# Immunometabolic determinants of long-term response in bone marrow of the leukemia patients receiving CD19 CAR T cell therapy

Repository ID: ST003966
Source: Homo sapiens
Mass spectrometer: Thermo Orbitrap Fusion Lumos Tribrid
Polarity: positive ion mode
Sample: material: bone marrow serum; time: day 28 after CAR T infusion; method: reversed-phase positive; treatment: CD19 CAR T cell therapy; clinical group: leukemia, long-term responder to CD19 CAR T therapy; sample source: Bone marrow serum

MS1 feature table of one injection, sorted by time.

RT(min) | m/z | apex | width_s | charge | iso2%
9.41 | 630.9345 | 1.0e6 | 6 | 2 | -
9.41 | 554.3800 | 9.5e5 | 16 | 3 | -
9.41 | 641.9256 | 8.5e5 | 9 | - | -
9.42 | 112.0179 | 5.8e6 | 11 | - | -
9.42 | 378.2121 | 2.7e6 | 3 | 1 | -
9.42 | 938.6616 | 2.2e6 | 7 | - | -
9.42 | 662.4638 | 1.5e6 | 7 | - | -
9.42 | 480.8258 | 1.3e6 | 7 | - | -
9.42 | 619.9122 | 9.5e5 | 7 | 2 | -
9.43 | 447.8218 | 2.9e6 | 7 | 1 | -
9.43 | 608.9215 | 1.3e6 | 6 | 2 | -
9.43 | 470.3362 | 1.1e6 | 7 | - | -
9.43 | 578.3992 | 8.7e5 | 11 | - | -
9.44 | 894.6357 | 3.8e6 | 8 | 1 | -
9.44 | 599.4371 | 1.4e6 | 5 | - | -
9.44 | 525.0340 | 1.2e6 | 5 | 3 | -
9.44 | 621.4193 | 1.1e6 | 8 | - | -
9.44 | 779.0359 | 1.0e6 | 7 | 2 | -
9.44 | 459.3143 | 8.3e5 | 5 | - | -
9.44 | 540.0443 | 8.1e5 | 9 | 3 | -
9.45 | 452.3737 | 1.7e6 | 2 | - | -
9.45 | 288.2535 | 1.3e6 | 2 | - | -
9.45 | 597.8994 | 1.0e6 | 7 | 2 | -
9.46 | 140.9857 | 3.4e6 | 9 | - | -
9.46 | 756.5199 | 1.8e6 | 8 | 2 | -
9.46 | 586.9085 | 1.8e6 | 7 | 2 | -
9.46 | 116.0526 | 1.2e6 | 38 | - | -
9.47 | 735.0098 | 2.8e6 | 8 | 2 | -
9.47 | 565.3966 | 1.6e6 | 7 | 2 | -
9.47 | 510.6930 | 1.5e6 | 6 | - | -
9.47 | 603.4173 | 1.3e6 | 7 | - | -
9.47 | 448.3235 | 1.3e6 | 7 | - | -
9.48 | 425.8089 | 2.3e6 | 6 | 2 | -
9.48 | 124.0868 | 1.2e6 | 4 | - | -
9.48 | 339.2686 | 1.1e6 | 2 | - | -
9.49 | 434.3220 | 5.6e6 | 7 | 2 | -
9.49 | 178.2892 | 2.7e6 | 4 | - | -
9.49 | 588.7423 | 1.3e6 | 4 | 3 | -
9.49 | 495.6833 | 1.0e6 | 7 | 3 | -
9.50 | 734.5077 | 4.6e6 | 6 | - | -
